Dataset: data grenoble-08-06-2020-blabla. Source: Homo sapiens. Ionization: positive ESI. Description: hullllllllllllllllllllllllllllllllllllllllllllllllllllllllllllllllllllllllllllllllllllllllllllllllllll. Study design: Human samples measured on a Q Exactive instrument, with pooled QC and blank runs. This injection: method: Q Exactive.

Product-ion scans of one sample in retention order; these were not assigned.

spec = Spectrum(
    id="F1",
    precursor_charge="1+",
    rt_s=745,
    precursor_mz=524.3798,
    mz=[60.0826, 86.0984, 104.1091, 125.0020, 184.0764, 524.3795],
    intensity=[7, 34, 5, 21, 100, 70]
)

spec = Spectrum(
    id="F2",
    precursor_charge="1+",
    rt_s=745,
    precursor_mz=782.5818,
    mz=[60.0825, 71.0748, 86.0984, 125.0020, 184.0763, 782.5809],
    intensity=[9, 4, 40, 24, 100, 73]
)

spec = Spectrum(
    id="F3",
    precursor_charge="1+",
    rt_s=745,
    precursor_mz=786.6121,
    mz=[60.0826, 71.0748, 86.0984, 125.0020, 184.0763, 185.0799, 786.6096],
    intensity=[9, 4, 38, 24, 100, 4, 68]
)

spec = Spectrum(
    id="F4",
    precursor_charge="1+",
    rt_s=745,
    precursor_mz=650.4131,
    mz=[60.0826, 86.0984, 125.0020, 184.0764, 650.4122],
    intensity=[7, 38, 23, 100, 66]
)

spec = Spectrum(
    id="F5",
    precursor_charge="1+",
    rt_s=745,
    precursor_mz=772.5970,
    mz=[60.0826, 71.0748, 86.0984, 125.0020, 184.0764, 772.5969],
    intensity=[9, 4, 40, 24, 100, 50]
)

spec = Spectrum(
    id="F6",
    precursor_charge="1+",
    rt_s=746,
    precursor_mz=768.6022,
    mz=[60.0826, 71.0749, 86.0984, 104.1091, 125.0021, 184.0764, 768.6000],
    intensity=[9, 5, 43, 4, 26, 100, 58]
)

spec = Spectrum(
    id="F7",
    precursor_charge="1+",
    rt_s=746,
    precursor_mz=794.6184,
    mz=[60.0826, 71.0748, 86.0984, 125.0020, 184.0764, 794.6172],
    intensity=[9, 4, 40, 25, 100, 60]
)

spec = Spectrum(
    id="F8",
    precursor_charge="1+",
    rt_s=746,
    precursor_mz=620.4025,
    mz=[60.0826, 86.0984, 125.0020, 184.0764, 620.4018],
    intensity=[8, 40, 22, 100, 72]
)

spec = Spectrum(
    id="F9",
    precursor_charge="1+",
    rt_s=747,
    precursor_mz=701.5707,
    mz=[60.0826, 86.0984, 125.0021, 184.0764, 701.5699],
    intensity=[9, 37, 25, 100, 58]
)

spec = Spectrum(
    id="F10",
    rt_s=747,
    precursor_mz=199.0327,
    mz=[55.9361, 74.0984, 78.9989, 97.0097, 100.0779, 106.9941, 125.0048, 128.9530, 130.0102, 135.9474, 146.9637, 148.0209, 153.9581, 158.0054, 158.9641, 169.9799, 176.0163, 199.0325],
    intensity=[9, 23, 8, 21, 7, 41, 100, 13, 7, 6, 14, 16, 5, 46, 7, 4, 40, 5]
)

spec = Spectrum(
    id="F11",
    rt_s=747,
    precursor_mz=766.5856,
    mz=[60.0826, 71.0748, 86.0984, 125.0020, 184.0764, 766.5859],
    intensity=[9, 4, 41, 25, 100, 62]
)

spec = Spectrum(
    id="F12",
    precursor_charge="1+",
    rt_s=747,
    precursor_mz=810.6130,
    mz=[60.0826, 86.0984, 125.0020, 184.0764, 810.6124],
    intensity=[8, 40, 23, 100, 63]
)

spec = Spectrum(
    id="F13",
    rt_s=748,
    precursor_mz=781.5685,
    mz=[60.0826, 71.0749, 86.0984, 87.1016, 125.0021, 146.9842, 184.0764, 185.0800, 781.5676],
    intensity=[11, 6, 46, 6, 27, 10, 96, 11, 100]
)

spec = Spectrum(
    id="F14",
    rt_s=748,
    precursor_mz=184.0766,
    mz=[60.0826, 72.9392, 86.0984, 113.9658, 114.9583, 114.9670, 115.9661, 116.9740, 117.9820, 125.0020, 131.9765, 132.9690, 139.9900, 141.9854, 143.0361, 160.9730, 161.9720, 184.0763],
    intensity=[11, 8, 49, 11, 11, 7, 7, 15, 6, 33, 6, 10, 4, 5, 4, 5, 5, 100]
)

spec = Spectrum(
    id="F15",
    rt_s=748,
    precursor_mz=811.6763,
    mz=[60.0826, 71.0749, 86.0984, 125.0020, 184.0764, 185.0799],
    intensity=[9, 5, 39, 26, 100, 11]
)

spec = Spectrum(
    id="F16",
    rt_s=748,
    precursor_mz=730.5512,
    mz=[60.0826, 86.0984, 125.0020, 184.0764, 185.0798],
    intensity=[8, 38, 24, 100, 10]
)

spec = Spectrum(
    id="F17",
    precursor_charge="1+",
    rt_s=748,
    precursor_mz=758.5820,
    mz=[60.0826, 86.0984, 125.0020, 184.0764, 758.5809],
    intensity=[8, 38, 24, 100, 62]
)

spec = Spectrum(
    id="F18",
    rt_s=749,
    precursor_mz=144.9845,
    mz=[62.9309, 71.0509, 99.0461, 103.9576, 121.9683, 127.0411, 144.9844],
    intensity=[27, 6, 22, 5, 100, 6, 23]
)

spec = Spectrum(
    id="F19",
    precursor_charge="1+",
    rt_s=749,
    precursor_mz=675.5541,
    mz=[60.0826, 86.0984, 125.0021, 184.0764, 675.5538],
    intensity=[8, 33, 20, 100, 49]
)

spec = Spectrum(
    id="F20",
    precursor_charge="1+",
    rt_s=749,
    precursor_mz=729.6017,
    mz=[60.0826, 86.0984, 125.0020, 184.0764, 729.6027],
    intensity=[8, 36, 24, 100, 52]
)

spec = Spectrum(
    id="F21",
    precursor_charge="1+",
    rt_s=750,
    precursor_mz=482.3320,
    mz=[57.0353, 57.0717, 62.0619, 67.0561, 71.0874, 81.0719, 83.0876, 85.1032, 95.0875, 98.9863, 109.1033, 155.0131, 310.3149, 341.3104, 421.2774, 464.3209, 482.3314],
    intensity=[2, 13, 18, 3, 10, 3, 2, 5, 5, 4, 2, 3, 7, 41, 2, 30, 100]
)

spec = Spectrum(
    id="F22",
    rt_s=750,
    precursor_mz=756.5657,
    mz=[60.0826, 71.0748, 86.0984, 104.1091, 125.0020, 184.0764, 756.5645],
    intensity=[8, 4, 41, 5, 24, 100, 59]
)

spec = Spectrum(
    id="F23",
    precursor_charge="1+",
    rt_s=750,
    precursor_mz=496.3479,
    mz=[60.0826, 71.0748, 86.0984, 104.1091, 125.0020, 184.0763, 496.3470],
    intensity=[14, 5, 38, 66, 21, 76, 100]
)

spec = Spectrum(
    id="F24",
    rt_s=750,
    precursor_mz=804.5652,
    mz=[57.0716, 60.0825, 67.0561, 71.0749, 71.0874, 79.0561, 81.0719, 86.0984, 91.0563, 93.0718, 95.0875, 104.1088, 125.0020, 146.9841, 184.0763, 621.4970, 804.5635],
    intensity=[5, 5, 4, 7, 3, 3, 4, 42, 5, 2, 4, 3, 15, 22, 51, 3, 100]
)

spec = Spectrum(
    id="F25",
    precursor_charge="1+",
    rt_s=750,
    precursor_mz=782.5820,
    mz=[60.0826, 86.0984, 125.0020, 184.0763, 782.5809],
    intensity=[8, 39, 25, 100, 65]
)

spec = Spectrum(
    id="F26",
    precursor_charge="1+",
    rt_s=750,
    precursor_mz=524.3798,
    mz=[60.0826, 86.0984, 104.1091, 125.0020, 184.0763, 524.3793],
    intensity=[9, 35, 21, 20, 100, 74]
)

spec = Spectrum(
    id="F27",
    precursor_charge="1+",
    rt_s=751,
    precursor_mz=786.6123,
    mz=[60.0826, 86.0984, 125.0020, 184.0763, 185.0798, 786.6098],
    intensity=[9, 39, 25, 100, 5, 66]
)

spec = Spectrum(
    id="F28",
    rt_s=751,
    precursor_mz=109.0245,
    mz=[67.0562, 74.9995, 77.0029, 86.0084, 87.0060, 95.0136, 98.0155, 109.0245],
    intensity=[6, 6, 9, 100, 34, 13, 23, 10]
)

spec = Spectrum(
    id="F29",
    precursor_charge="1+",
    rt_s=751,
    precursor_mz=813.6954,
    mz=[60.0826, 86.0984, 104.1091, 125.0020, 184.0763, 185.0798],
    intensity=[9, 40, 4, 25, 100, 8]
)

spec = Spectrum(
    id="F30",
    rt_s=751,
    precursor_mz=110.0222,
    mz=[78.0007, 87.0060, 96.0113],
    intensity=[10, 100, 16]
)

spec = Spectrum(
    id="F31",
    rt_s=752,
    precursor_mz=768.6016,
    mz=[60.0825, 71.0748, 86.0984, 125.0020, 184.0763, 768.5989],
    intensity=[9, 5, 42, 26, 100, 57]
)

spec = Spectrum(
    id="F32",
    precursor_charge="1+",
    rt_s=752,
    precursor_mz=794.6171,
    mz=[60.0826, 71.0748, 86.0984, 125.0020, 184.0764, 794.6171],
    intensity=[8, 4, 39, 24, 100, 62]
)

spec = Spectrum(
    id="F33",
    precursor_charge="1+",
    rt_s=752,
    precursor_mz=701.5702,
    mz=[60.0825, 86.0984, 125.0020, 184.0763, 701.5696],
    intensity=[7, 33, 21, 100, 52]
)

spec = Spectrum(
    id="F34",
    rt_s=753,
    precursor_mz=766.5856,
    mz=[60.0826, 71.0748, 86.0984, 125.0020, 184.0763, 766.5853],
    intensity=[9, 5, 43, 25, 100, 59]
)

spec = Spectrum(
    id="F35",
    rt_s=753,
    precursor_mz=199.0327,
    mz=[55.9361, 74.0983, 78.9989, 97.0096, 100.0777, 106.9940, 125.0047, 128.9530, 130.0101, 135.9473, 146.9636, 148.0208, 158.0053, 158.9638, 176.0162, 199.0327],
    intensity=[9, 30, 8, 23, 7, 33, 100, 11, 7, 5, 11, 16, 42, 6, 41, 5]
)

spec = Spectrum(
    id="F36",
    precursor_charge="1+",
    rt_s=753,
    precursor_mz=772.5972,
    mz=[60.0825, 71.0748, 86.0984, 125.0020, 184.0763, 772.5966],
    intensity=[9, 4, 38, 23, 100, 55]
)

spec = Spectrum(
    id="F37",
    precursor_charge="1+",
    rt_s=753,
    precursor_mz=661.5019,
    mz=[60.0825, 86.0984, 125.0020, 184.0763, 661.5031],
    intensity=[7, 34, 20, 100, 42]
)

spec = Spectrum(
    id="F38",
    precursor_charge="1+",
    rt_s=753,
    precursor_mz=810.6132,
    mz=[60.0826, 71.0748, 86.0984, 125.0020, 184.0763, 810.6123],
    intensity=[8, 4, 39, 24, 100, 64]
)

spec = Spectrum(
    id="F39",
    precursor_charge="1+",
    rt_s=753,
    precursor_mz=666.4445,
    mz=[60.0826, 86.0984, 125.0020, 184.0763, 666.4440],
    intensity=[7, 31, 20, 100, 64]
)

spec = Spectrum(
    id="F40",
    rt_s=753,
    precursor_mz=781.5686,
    mz=[60.0826, 71.0748, 86.0984, 87.1017, 125.0020, 146.9841, 184.0763, 185.0799, 781.5676],
    intensity=[10, 5, 46, 5, 28, 10, 100, 12, 98]
)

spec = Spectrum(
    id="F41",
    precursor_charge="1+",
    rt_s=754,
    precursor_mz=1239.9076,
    mz=[60.0825, 71.0748, 86.0984, 125.0020, 184.0764, 758.5807],
    intensity=[7, 4, 32, 18, 100, 60]
)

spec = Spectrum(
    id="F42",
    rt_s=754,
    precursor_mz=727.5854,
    mz=[60.0826, 71.0748, 86.0984, 125.0020, 184.0764, 727.5858],
    intensity=[8, 4, 37, 23, 100, 58]
)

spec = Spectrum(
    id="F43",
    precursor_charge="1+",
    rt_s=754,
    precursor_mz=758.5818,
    mz=[60.0826, 86.0984, 125.0020, 184.0764, 758.5808],
    intensity=[9, 39, 24, 100, 61]
)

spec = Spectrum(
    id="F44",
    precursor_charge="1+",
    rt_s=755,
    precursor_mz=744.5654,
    mz=[60.0826, 71.0749, 86.0984, 104.1091, 125.0020, 184.0764, 744.5693],
    intensity=[10, 4, 41, 5, 24, 100, 54]
)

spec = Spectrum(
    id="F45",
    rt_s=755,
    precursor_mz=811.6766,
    mz=[60.0826, 86.0984, 125.0020, 184.0764, 185.0799],
    intensity=[9, 40, 26, 100, 11]
)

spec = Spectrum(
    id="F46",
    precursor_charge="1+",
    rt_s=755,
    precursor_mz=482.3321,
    mz=[57.0352, 57.0716, 62.0618, 67.0559, 71.0875, 81.0717, 85.1031, 95.0876, 97.1034, 98.9861, 155.0125, 310.3155, 341.3104, 351.0001, 464.3210, 482.3312],
    intensity=[3, 11, 15, 3, 8, 2, 5, 5, 2, 2, 2, 5, 40, 2, 27, 100]
)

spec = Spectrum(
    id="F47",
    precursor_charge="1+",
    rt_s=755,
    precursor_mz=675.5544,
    mz=[60.0826, 86.0984, 125.0020, 184.0764, 675.5538],
    intensity=[9, 37, 24, 100, 51]
)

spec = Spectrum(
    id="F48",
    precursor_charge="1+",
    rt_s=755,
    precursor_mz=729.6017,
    mz=[60.0826, 86.0984, 125.0020, 184.0764, 729.6023],
    intensity=[8, 35, 21, 100, 54]
)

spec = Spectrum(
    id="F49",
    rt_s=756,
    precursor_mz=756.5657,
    mz=[60.0825, 71.0749, 86.0984, 104.1090, 125.0020, 184.0763, 756.5642],
    intensity=[8, 5, 42, 4, 25, 100, 61]
)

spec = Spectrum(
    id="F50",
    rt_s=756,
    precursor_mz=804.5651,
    mz=[57.0716, 60.0826, 67.0560, 71.0748, 79.0561, 81.0718, 86.0984, 91.0562, 95.0875, 98.9861, 104.1090, 105.0719, 125.0020, 146.9841, 184.0763, 621.4924, 804.5634],
    intensity=[4, 5, 3, 5, 3, 3, 37, 4, 3, 2, 3, 2, 14, 17, 47, 2, 100]
)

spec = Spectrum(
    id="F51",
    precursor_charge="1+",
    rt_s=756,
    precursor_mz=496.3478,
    mz=[60.0826, 71.0747, 86.0984, 104.1091, 125.0020, 184.0763, 496.3472],
    intensity=[16, 5, 43, 76, 23, 90, 100]
)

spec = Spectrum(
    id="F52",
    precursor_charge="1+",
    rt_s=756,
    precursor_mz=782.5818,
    mz=[60.0825, 86.0984, 125.0020, 184.0762, 782.5807],
    intensity=[7, 35, 22, 100, 65]
)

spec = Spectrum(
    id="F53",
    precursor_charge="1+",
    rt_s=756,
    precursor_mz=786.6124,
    mz=[60.0825, 86.0984, 125.0020, 184.0763, 185.0798, 786.6095],
    intensity=[8, 39, 24, 100, 5, 58]
)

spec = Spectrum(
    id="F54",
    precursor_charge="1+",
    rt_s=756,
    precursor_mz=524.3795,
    mz=[60.0825, 71.0748, 86.0984, 104.1091, 125.0020, 184.0763, 524.3791],
    intensity=[15, 5, 41, 72, 22, 90, 100]
)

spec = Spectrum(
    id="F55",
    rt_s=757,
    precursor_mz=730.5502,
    mz=[60.0826, 86.0984, 125.0020, 184.0763, 185.0799],
    intensity=[8, 38, 23, 100, 9]
)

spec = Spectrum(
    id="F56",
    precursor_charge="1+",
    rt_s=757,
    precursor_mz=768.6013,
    mz=[60.0826, 71.0748, 86.0984, 125.0020, 184.0763, 768.5997],
    intensity=[9, 4, 40, 24, 100, 53]
)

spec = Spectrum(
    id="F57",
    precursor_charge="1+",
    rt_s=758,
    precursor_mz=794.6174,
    mz=[60.0826, 71.0748, 86.0984, 125.0020, 184.0763, 794.6169],
    intensity=[8, 4, 40, 25, 100, 57]
)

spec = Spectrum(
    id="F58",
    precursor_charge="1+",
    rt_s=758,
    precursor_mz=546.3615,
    mz=[57.0716, 60.0825, 71.0748, 71.0874, 86.0984, 104.1091, 146.9841, 341.3102, 487.2870, 546.3613],
    intensity=[4, 4, 3, 3, 16, 58, 15, 8, 19, 100]
)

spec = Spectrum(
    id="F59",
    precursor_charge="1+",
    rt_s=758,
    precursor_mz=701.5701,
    mz=[60.0826, 86.0984, 125.0020, 184.0764, 701.5697],
    intensity=[8, 36, 24, 100, 62]
)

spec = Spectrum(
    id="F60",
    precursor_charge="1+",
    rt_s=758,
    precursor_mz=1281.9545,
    mz=[60.0826, 71.0748, 86.0984, 104.1091, 125.0020, 184.0763, 1281.9536],
    intensity=[10, 5, 37, 22, 22, 100, 28]
)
